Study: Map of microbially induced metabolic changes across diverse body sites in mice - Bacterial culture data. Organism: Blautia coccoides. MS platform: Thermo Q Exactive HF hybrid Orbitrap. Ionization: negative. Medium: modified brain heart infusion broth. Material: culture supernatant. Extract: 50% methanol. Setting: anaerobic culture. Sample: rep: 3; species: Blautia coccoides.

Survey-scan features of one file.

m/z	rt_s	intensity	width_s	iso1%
197.006	155	2.2e4	9	-
259.045	155	1.1e4	7	-
151.001	155	1.0e4	9	-
146.927	155	1.3e4	4	-
100.926	158	1.5e4	8	-
88.040	161	6.8e4	14	-
146.927	161	1.4e4	10	-
192.066	162	8.9e4	18	10
312.835	162	8.8e4	49	-
100.926	165	1.2e4	5	-
229.118	167	1.2e4	20	-
190.017	168	7.9e4	12	6
112.040	168	2.5e4	11	-
328.808	168	2.3e4	62	-
313.835	168	1.9e4	46	11
260.103	168	1.6e4	26	-
83.025	168	6.0e4	33	-
236.092	169	1.6e4	14	15
146.927	169	1.2e4	4	-
253.793	169	1.1e4	35	-
197.056	170	9.5e4	17	7
157.871	171	1.3e4	5	-
244.027	171	1.1e4	4	-
190.011	171	1.2e4	16	-
153.868	172	4.2e4	38	-
117.055	172	3.9e4	16	-
221.949	172	2.0e4	16	-
100.926	172	1.3e4	3	-
115.897	172	1.1e4	5	-
116.035	174	2.9e4	6	-
244.027	174	1.6e4	3	-
176.038	174	8.2e4	13	6
161.045	174	2.5e4	16	-
198.022	174	2.4e4	11	9
216.087	174	2.2e4	14	11
313.048	174	1.8e4	11	-
184.043	174	1.5e4	12	-
146.927	175	1.4e4	7	-
155.865	176	2.7e4	30	-
247.808	176	1.4e4	26	-
295.128	177	1.1e4	15	-
157.871	177	1.4e4	7	-
100.926	178	1.1e4	3	-
83.025	179	6.0e4	12	-
188.092	179	3.3e4	14	10
155.873	179	3.2e4	25	-
202.907	179	2.6e4	33	-
251.947	179	2.2e4	29	-
157.871	179	1.3e4	5	-
146.927	180	1.4e4	6	-
240.134	180	1.2e4	30	13
134.865	181	2.0e4	17	-
188.056	184	4.8e4	19	11
244.075	184	4.5e4	20	-
212.936	184	1.5e4	33	-
182.045	184	1.2e4	20	-
157.871	184	1.1e4	4	-
57.975	185	1.7e4	35	-
129.019	185	1.2e4	4	-
100.914	186	1.5e4	17	-
370.973	188	1.1e4	11	-
106.041	190	1.4e4	14	-
138.019	191	3.2e4	8	-
329.080	192	4.2e4	15	-
312.119	192	3.0e4	7	-
160.061	192	2.3e4	13	-
342.986	192	1.3e4	11	-
245.065	192	1.1e4	18	-
169.025	193	3.1e4	6	-
181.939	193	2.8e4	10	-
295.090	193	2.6e4	13	10
191.007	193	2.0e4	6	-
139.001	193	1.8e4	16	-
184.934	193	7.4e4	9	7
124.001	193	6.8e4	5	-
100.914	193	1.6e4	12	-
146.923	193	1.4e4	4	-
74.962	193	1.3e4	6	-
140.944	193	1.0e4	12	-
135.894	194	8.1e4	15	-
165.055	194	4.6e4	29	9
132.900	194	3.4e4	17	-
334.101	194	1.9e4	7	-
151.996	194	1.7e4	6	-
136.051	194	1.5e4	11	-
133.014	194	1.5e4	8	-
199.058	194	1.4e4	7	-
192.928	194	1.4e4	5	-
147.029	194	1.2e4	8	-
101.941	194	1.1e4	39	-
110.035	195	4.2e4	8	-
311.048	195	2.5e4	13	17
137.891	195	2.4e4	13	-
471.171	195	2.3e4	13	17
125.024	195	1.8e4	12	-
202.108	195	1.2e4	10	-
100.914	196	3.5e4	7	-
251.921	196	3.0e4	18	-
146.927	196	2.6e4	29	-
333.092	196	2.4e4	14	18
128.928	196	2.1e4	8	-
363.103	196	1.7e4	6	-
144.891	196	1.6e4	14	-
132.923	196	1.1e4	28	-
244.847	196	7.0e4	8	-
201.858	196	5.5e4	12	-
214.107	196	4.3e4	8	10
236.816	196	3.5e4	10	-
235.819	196	2.9e4	6	-
194.905	196	2.5e4	22	-
297.732	196	2.4e4	7	-
73.029	196	2.4e4	18	-
198.863	196	2.0e4	13	-
500.782	196	1.6e4	15	-
245.848	196	1.6e4	13	-
361.087	196	1.5e4	15	-
202.856	196	1.4e4	9	-
129.936	196	1.3e4	20	-
199.850	196	1.3e4	18	-
232.824	196	1.1e4	9	-
299.729	196	1.1e4	7	-
442.911	196	1.1e4	5	-
310.840	196	1.0e4	13	-
312.835	197	9.1e4	16	26
100.952	197	3.6e4	5	-
102.937	197	3.2e4	15	-
182.988	197	2.2e4	6	-
144.955	197	1.5e4	15	-
280.079	197	1.2e4	9	-
173.925	198	3.9e4	24	-
295.735	198	1.9e4	12	-
343.138	198	1.2e4	17	-
185.006	198	1.2e4	16	-
115.897	198	2.4e4	15	-
195.050	198	1.9e4	16	-
328.808	198	1.8e4	17	-
469.155	198	1.6e4	8	-
144.890	198	1.2e4	11	-
100.952	200	3.0e4	12	-
115.943	200	2.3e4	12	-
293.074	201	3.7e4	11	-
309.108	201	3.2e4	13	-
310.103	201	2.2e4	10	-
230.102	201	2.2e4	9	-
182.006	201	2.2e4	8	-
263.102	201	2.2e4	15	-
261.063	201	2.0e4	11	-
332.085	201	1.2e4	11	-
100.915	201	2.8e4	10	-
250.107	201	1.6e4	8	-
455.140	201	1.4e4	7	25
219.076	201	1.2e4	15	-
229.028	201	1.2e4	8	-
144.956	201	1.1e4	4	-
451.181	202	1.0e4	7	-
243.043	203	1.3e4	7	-
279.058	204	3.1e4	10	15
318.069	204	1.2e4	10	-
218.102	204	9.6e4	24	-
181.071	204	1.5e4	17	-
118.926	204	1.3e4	4	-
195.811	206	3.4e4	34	-
246.846	206	2.8e4	28	-
244.849	206	2.7e4	30	-
167.055	206	1.7e4	13	-
250.071	206	1.5e4	9	-
281.074	206	1.3e4	7	-
109.999	207	2.8e4	7	-
121.981	208	3.8e4	4	-
135.031	208	2.1e4	13	-
198.807	208	1.4e4	32	-
325.139	208	1.2e4	14	-
212.055	209	4.1e4	8	9
209.066	209	2.2e4	13	-
107.956	209	1.6e4	6	-
380.712	209	1.4e4	7	-
243.097	209	5.8e4	7	10
329.134	209	5.0e4	10	16
157.025	209	2.7e4	5	-
226.801	209	1.4e4	10	-
351.079	209	1.1e4	7	-
118.926	209	1.1e4	5	-
226.829	210	5.9e4	11	-
224.802	210	4.1e4	10	-
158.045	210	1.6e4	7	-
287.745	210	1.5e4	10	-
289.742	210	1.4e4	10	-
103.040	211	7.2e4	47	4
266.063	211	3.3e4	7	-
180.878	211	1.3e4	6	-
189.033	212	2.8e4	10	-
144.045	212	1.4e4	12	-
286.139	212	1.3e4	9	-
276.111	212	1.1e4	10	-
240.134	213	9.7e4	9	12
160.061	213	4.5e4	7	-
98.949	213	2.7e4	8	-
108.935	213	2.4e4	121	-
59.996	213	1.6e4	5	-
273.901	213	1.6e4	11	-
394.139	213	1.1e4	8	-
96.960	215	4.8e4	9	-
124.954	215	2.7e4	9	-
274.118	215	1.8e4	12	-
243.080	215	1.6e4	11	-
346.103	215	1.2e4	8	-
245.059	215	7.0e4	7	7
129.019	216	9.7e4	7	-
272.103	217	3.4e4	12	-
100.952	217	2.0e4	9	-
220.064	217	1.5e4	7	-
174.076	218	3.0e4	9	-
318.108	218	2.6e4	12	-
203.049	218	2.0e4	8	-
173.045	218	2.1e4	7	-
89.008	219	1.8e4	9	-
150.991	219	1.3e4	4	-
102.019	220	6.0e4	17	-
258.108	220	3.5e4	7	-
399.150	220	2.7e4	6	22
174.040	220	2.3e4	8	-
298.996	220	2.2e4	8	-
284.087	220	2.0e4	8	-
241.079	220	1.6e4	8	-
373.171	220	1.6e4	6	-
257.030	220	1.5e4	7	-
422.116	220	1.3e4	6	-
303.919	220	1.1e4	19	-
94.004	221	8.2e4	15	-
267.059	221	7.9e4	8	9
107.025	221	3.8e4	5	-
306.069	221	3.0e4	7	-
155.082	221	2.3e4	7	-
221.053	221	2.1e4	8	-
200.069	221	1.6e4	8	-
151.060	221	1.6e4	7	-
351.104	221	1.0e4	6	-
235.048	221	1.0e4	6	-
379.134	222	5.7e4	8	21
311.085	222	2.1e4	7	-
100.952	222	1.6e4	9	-
155.951	222	1.6e4	11	-
333.998	222	1.3e4	8	-
151.947	222	1.2e4	18	-
139.051	222	1.0e4	9	-
250.950	223	8.5e4	9	7
236.092	223	6.0e4	6	13
113.024	223	5.8e4	48	-
236.041	223	4.0e4	10	15
219.012	223	2.6e4	10	-
225.914	223	1.9e4	19	-
296.955	223	1.9e4	11	-
138.055	223	1.3e4	6	-
231.043	223	1.2e4	7	-
337.958	223	1.0e4	11	-
155.034	223	5.9e4	6	-
152.022	223	4.1e4	10	-
206.048	223	3.5e4	29	-
270.941	223	3.4e4	36	-
174.022	223	2.0e4	27	-
108.020	223	1.3e4	9	-
270.090	223	1.2e4	38	-
398.101	223	1.1e4	6	-
283.032	223	1.0e4	9	-
306.093	224	5.1e4	25	9
173.007	224	2.0e4	10	-
263.038	224	1.4e4	10	-
367.149	224	1.3e4	9	-
258.023	224	1.1e4	11	-
119.036	225	2.1e4	16	-
196.072	225	1.3e4	9	-
116.035	225	8.2e4	9	-
226.064	225	1.1e4	26	-
255.071	225	1.1e4	32	-
151.060	226	1.3e4	14	-
158.900	228	8.6e4	11	-
245.059	228	5.4e4	7	-
266.826	228	1.6e4	4	-
231.076	228	2.4e4	7	-
89.040	228	2.2e4	4	-
285.054	228	1.2e4	7	-
247.108	229	1.6e4	8	-
143.034	230	9.5e4	14	5
215.103	230	3.9e4	8	-
93.009	231	6.3e4	12	-
59.013	231	1.7e4	34	-
70.029	231	1.5e4	5	-
230.066	232	2.6e4	7	-
309.173	232	1.3e4	4	-
159.077	233	8.8e4	6	-
222.810	233	6.7e4	14	-
249.807	233	3.3e4	7	-
267.856	233	2.7e4	16	-
299.033	233	1.8e4	4	-
176.874	233	3.6e4	21	-
269.853	233	1.5e4	16	-
224.936	233	1.0e4	41	-
353.199	233	1.0e4	4	-
129.016	234	3.9e4	53	-
290.862	234	3.3e4	12	-
297.934	234	1.5e4	15	-
218.818	234	1.1e4	6	-
246.064	234	1.1e4	10	-
227.959	234	1.0e4	19	-
256.093	235	5.5e4	8	11
249.807	235	4.0e4	4	-
131.034	235	3.0e4	52	-
156.066	235	2.9e4	9	-
325.118	235	2.4e4	9	21
229.118	235	1.0e4	12	-
300.119	235	1.0e4	10	-
293.178	236	3.5e4	4	-
245.815	236	1.1e4	6	-
206.854	236	8.0e4	4	-
229.860	236	5.8e4	4	-
155.906	236	4.8e4	17	-
285.839	236	4.4e4	3	-
262.833	236	4.0e4	4	-
183.847	236	3.9e4	9	-
200.880	236	2.5e4	6	-
268.821	236	2.5e4	4	-
274.857	236	2.4e4	4	-
313.868	236	2.2e4	5	-
186.903	236	2.1e4	7	-
201.876	236	2.1e4	5	-
196.097	236	2.0e4	7	-
208.851	236	2.0e4	4	-
183.885	236	1.9e4	4	-
214.934	236	1.9e4	9	-
121.913	236	1.7e4	11	-
97.968	236	1.6e4	6	-
169.989	236	1.5e4	11	-
251.851	236	1.5e4	7	-
159.915	236	1.3e4	4	-
265.828	236	1.1e4	4	-
182.874	237	4.9e4	12	-
203.905	237	3.2e4	4	-
245.817	237	2.9e4	9	-
185.844	237	2.5e4	8	-
239.827	237	2.3e4	7	-
179.879	237	1.7e4	12	-
343.081	237	1.6e4	6	-
193.071	237	1.5e4	28	-
201.926	237	1.4e4	5	-
142.913	237	1.2e4	8	-
372.095	237	1.2e4	7	-
271.901	237	1.2e4	5	-
259.900	237	1.2e4	6	-
202.898	237	1.1e4	5	-
197.886	237	1.1e4	7	-
242.824	237	1.0e4	7	-
272.997	237	1.0e4	4	-
114.056	238	8.7e4	7	-
260.020	238	3.5e4	7	-
291.957	238	2.9e4	5	-
89.040	238	2.7e4	10	-
146.982	238	2.2e4	50	-
278.979	238	1.1e4	46	-
304.046	238	1.1e4	7	-
113.035	238	6.0e4	9	-
276.053	238	4.8e4	5	-
216.087	238	3.7e4	7	-
143.046	238	2.8e4	9	-
316.897	238	2.0e4	7	-
249.991	238	1.2e4	7	-
265.147	239	6.2e4	4	15
184.072	239	4.9e4	7	-
238.032	239	2.1e4	8	-
318.894	239	1.3e4	7	-
264.086	239	1.2e4	5	-
128.071	239	1.0e4	7	-
187.072	240	7.6e4	9	-
157.871	240	4.6e4	7	-
352.873	240	1.2e4	6	-
136.862	240	1.0e4	3	-
292.081	241	2.8e4	5	-
184.061	241	2.7e4	7	-
146.045	241	5.1e4	7	-
134.865	241	2.1e4	7	-
248.059	241	2.0e4	5	-
247.108	241	1.9e4	7	-
226.799	241	1.8e4	7	-
102.056	241	1.3e4	6	-
224.802	242	8.8e4	7	-
318.736	242	6.1e4	12	-
201.801	242	6.1e4	14	-
229.951	242	6.0e4	12	-
132.867	242	5.7e4	7	-
201.037	242	4.4e4	36	-
118.924	242	4.2e4	25	-
157.870	242	2.8e4	7	-
244.849	242	2.7e4	4	-
226.801	242	2.3e4	7	-
246.846	242	2.2e4	5	-
97.931	242	2.1e4	10	-
145.931	242	1.9e4	9	-
145.061	242	1.8e4	6	-
255.821	242	1.6e4	10	-
213.888	242	1.4e4	7	-
256.936	242	1.2e4	55	-
